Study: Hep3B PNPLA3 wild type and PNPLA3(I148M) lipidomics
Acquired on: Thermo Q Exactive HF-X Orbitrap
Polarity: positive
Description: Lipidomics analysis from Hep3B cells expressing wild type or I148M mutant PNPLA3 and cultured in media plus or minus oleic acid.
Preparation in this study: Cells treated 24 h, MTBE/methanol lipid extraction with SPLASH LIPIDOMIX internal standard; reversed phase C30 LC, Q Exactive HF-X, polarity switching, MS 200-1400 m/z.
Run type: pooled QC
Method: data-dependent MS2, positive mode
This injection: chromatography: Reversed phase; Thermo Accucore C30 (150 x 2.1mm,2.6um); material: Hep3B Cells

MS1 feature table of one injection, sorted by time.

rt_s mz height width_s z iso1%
1182 908.7686 1.3e7 5 1 61
1182 813.9165 4.6e6 8 - -
1182 827.6466 4.6e6 7 - -
1182 801.3028 4.1e6 5 - -
1182 788.2215 3.8e6 5 - -
1182 794.7221 4.1e8 5 1 55
1183 549.4869 5.4e7 7 1 41
1183 575.5025 4.4e7 10 1 41
1183 521.4556 3.9e7 6 - -
1183 577.5181 1.6e7 5 1 40
1183 1623.4416 8.5e6 6 1 114
1183 1597.4262 8.5e6 5 1 109
1183 1571.4108 7.3e6 4 1 80
1183 523.4717 2.4e7 5 1 41
1183 495.4399 2.3e7 6 1 36
1183 882.7535 4.4e6 4 1 63
1184 768.7064 1.1e8 4 1 56
1184 547.4712 2.5e7 10 - -
1184 998.8152 5.0e6 9 1 81
1184 1649.4574 5.0e6 8 1 108
1185 849.7667 2.1e7 13 - -
1185 551.5026 6.2e6 4 1 42
1185 853.9934 3.6e6 11 - -
1185 839.6052 3.3e6 11 - -
1186 548.4747 1.0e7 9 - -
1186 846.7534 3.9e8 11 1 59
1186 876.7971 5.1e6 14 - -
1186 1675.4723 3.6e6 8 1 115
1186 851.7089 3.4e6 12 1 68
1186 859.7567 3.0e6 20 - -
1187 602.5215 4.7e6 6 - -
1187 905.7576 3.2e6 5 1 68
1187 922.7845 1.9e8 5 1 63
1188 950.8103 1.0e7 7 1 44
1188 623.5025 5.0e6 4 1 45
1188 896.7689 1.5e8 5 1 63
1188 601.5181 1.1e7 7 - -
1188 879.7417 3.0e6 4 1 68
1188 872.7689 1.9e8 13 1 61
1189 573.4869 1.1e7 8 1 36
1189 603.5339 1.3e7 6 1 44
1190 870.7533 3.8e7 4 1 63
1190 1024.8313 1.0e7 4 1 76
1191 998.8157 1.0e7 4 1 73
1193 782.7220 4.7e6 5 1 48
1194 910.7845 1.4e7 10 1 66
1194 884.7689 1.3e7 6 1 60
1196 972.8000 1.5e7 4 1 70
1196 1475.0663 4.0e6 11 - -
1196 936.8000 8.5e6 12 1 64
1196 599.5025 7.0e6 5 1 40
1197 589.5181 5.4e6 7 - -
1197 976.8301 1.7e7 5 1 65
1197 931.7733 6.7e6 5 1 85
1198 948.8002 4.7e8 5 1 69
1198 603.5337 1.9e7 7 1 44
1198 962.8159 3.0e6 9 1 79
1198 649.5180 1.3e7 5 1 45
1198 940.3245 4.1e6 4 - -
1198 957.3899 4.0e6 5 - -
1198 958.4068 3.0e6 4 - -
1199 834.7533 1.3e8 7 1 58
1199 931.0217 3.5e6 4 - -
1199 922.7846 3.7e8 5 1 66
1199 808.7376 9.2e7 6 1 57
1199 860.7689 9.1e7 8 1 59
1199 905.7576 6.0e6 5 1 63
1200 577.5181 1.7e7 6 1 46
1200 914.6562 3.3e6 4 - -
1200 563.5026 9.7e6 6 1 44
1200 535.4713 7.8e6 7 - -
1200 561.4869 7.3e6 6 1 40
1200 623.5023 7.1e6 5 1 47
1201 896.7688 1.5e8 4 1 64
1201 782.7218 2.0e7 4 1 54
1201 551.5027 8.4e6 4 1 38
1201 509.4556 3.0e6 6 1 30
1202 1000.8311 1.9e7 5 1 71
1202 1026.8468 4.6e6 4 1 78
1202 1476.0697 3.4e6 13 - -
1202 536.4747 3.0e6 7 - -
1202 974.8155 2.2e7 4 1 77
1203 886.7844 3.2e7 8 1 64
1204 889.8023 3.9e6 12 - -
1208 929.7552 4.7e6 5 1 66
1208 924.8001 6.1e8 5 1 65
1208 933.0648 6.4e6 5 - -
1208 916.6445 6.1e6 5 - -
1208 934.0815 4.1e6 5 - -
1208 917.6340 3.9e6 5 - -
1209 625.5179 1.8e7 5 1 43
1209 907.7731 1.0e7 6 1 57
1209 980.8647 5.5e6 6 1 55
1209 1831.5667 5.5e6 4 1 148
1209 938.8128 4.0e6 10 1 67
1209 1805.5516 5.0e6 4 1 133
1209 1857.5823 3.1e6 4 1 116
1210 950.8154 2.3e8 6 1 68
1210 912.7997 9.4e6 6 1 67
1210 933.7889 5.2e6 6 1 72
1210 890.9700 4.1e6 4 - -
1210 906.7019 4.0e6 4 - -
1210 898.7845 4.2e8 4 1 64
1210 976.8306 2.4e7 4 1 65
1210 651.5335 8.7e6 5 1 52
1210 796.7373 4.4e6 4 - -
1211 599.5023 6.9e6 4 1 38
1211 881.7573 6.0e6 5 1 66
1211 551.5019 3.9e6 2 - -
1211 872.7689 6.9e7 4 1 59
1211 1755.5357 5.5e6 3 1 120
1211 1781.5493 5.0e6 4 1 98
1211 1729.5205 4.3e6 3 1 120
1212 857.8293 6.1e6 3 1 54
1212 1686.5511 4.0e6 4 1 144
1213 829.7972 1.6e8 4 1 55
1213 570.5463 2.3e7 4 1 43
1213 1660.5324 5.5e6 3 1 122
1213 848.7690 9.2e8 8 1 59
1213 876.7916 1.8e8 11 1 26
1213 549.4869 9.9e7 8 1 38
1213 603.5337 7.5e7 7 1 46
1213 1705.5206 2.2e7 8 1 124
1213 1679.5047 2.2e7 7 - -
1213 828.7904 9.6e6 4 - -
1213 904.8259 7.6e6 14 - -
1214 856.0339 8.2e6 9 - -
1214 841.5952 7.9e6 9 - -
1214 867.2793 7.4e6 11 - -
1214 857.0515 4.9e6 10 - -
1214 842.5868 4.9e6 8 - -
1214 883.4045 4.7e6 11 - -
1214 868.2694 4.5e6 11 - -
1215 874.7844 8.1e8 12 1 62
1215 1680.5082 2.6e7 7 1 60
1215 878.8017 1.0e7 12 1 24
1215 882.3880 7.2e6 12 - -
1215 857.7580 4.3e6 12 1 68
1216 822.7533 5.1e8 7 1 57
1216 575.5025 1.0e8 10 1 42
1216 1733.5430 8.4e6 11 - -
1216 829.6860 3.9e6 7 - -
1216 905.8347 3.6e6 8 - -
1216 577.5181 6.6e7 8 1 42
1216 523.4713 4.0e7 7 1 37
1216 815.9053 4.1e6 7 - -
1216 853.7251 3.9e6 8 - -
1217 1653.4894 1.5e7 7 1 122
1217 1731.5349 1.1e7 12 - -
1217 1627.4720 9.0e6 5 1 118
1217 1601.4576 3.5e6 4 1 108
1217 826.7665 3.3e6 7 - -
1218 796.7376 1.6e8 5 1 55
1218 551.5027 3.0e7 8 1 40
1218 1732.5388 1.3e7 11 - -
1219 900.8001 4.4e8 10 1 61
1219 950.8153 4.3e7 5 1 69
1219 1734.5461 4.1e6 11 - -
1219 908.7464 3.9e6 5 - -
1219 892.9587 3.9e6 10 - -
1219 1783.5674 3.4e6 9 - -
1220 601.5179 5.1e7 6 1 46
1220 1757.5503 7.3e6 6 1 117
1220 886.7841 4.7e6 6 1 86
1221 924.7998 5.4e7 5 1 66
1221 964.8308 7.3e6 7 1 72
1221 930.8496 4.8e6 12 - -
1221 879.7403 3.1e6 14 - -
1223 898.7841 1.9e7 5 1 61
1223 938.8152 1.8e7 7 1 61
1223 1002.8469 7.0e6 6 1 79
1223 1028.8603 4.3e6 5 1 72
1224 1784.5695 4.1e6 9 - -
1224 926.8154 3.0e8 5 1 68
1224 627.5335 1.9e7 5 1 44
1225 909.7911 5.3e6 5 1 72
1225 956.8618 3.6e6 7 1 55
1225 810.7531 1.8e7 4 1 56
1225 883.7739 5.5e6 5 1 69
1226 912.7998 2.2e7 5 1 65
1227 1054.8775 3.7e6 4 1 80
1227 976.8311 5.6e7 5 1 64
1227 916.8283 1.6e7 9 1 63
1227 886.7839 6.6e6 4 1 63
1227 1745.5522 3.2e6 5 1 117
1228 888.8000 3.8e8 4 1 61
1228 896.5858 4.0e6 4 - -
1228 881.1138 3.8e6 4 - -
1228 1760.5692 3.2e6 4 1 60
1228 589.5180 4.6e7 5 1 39
1228 1733.5521 5.9e6 3 1 116
1228 617.5491 3.1e6 5 1 45
1229 862.7846 5.3e8 5 1 60
1229 1707.5352 7.2e6 3 1 117
1229 918.8466 5.1e6 6 1 49
1229 870.2299 4.1e6 5 - -
1229 855.4326 3.9e6 5 - -
1229 867.7396 3.2e6 6 1 64
1230 563.5024 5.6e7 5 1 42
1231 1681.5211 5.3e6 4 1 136
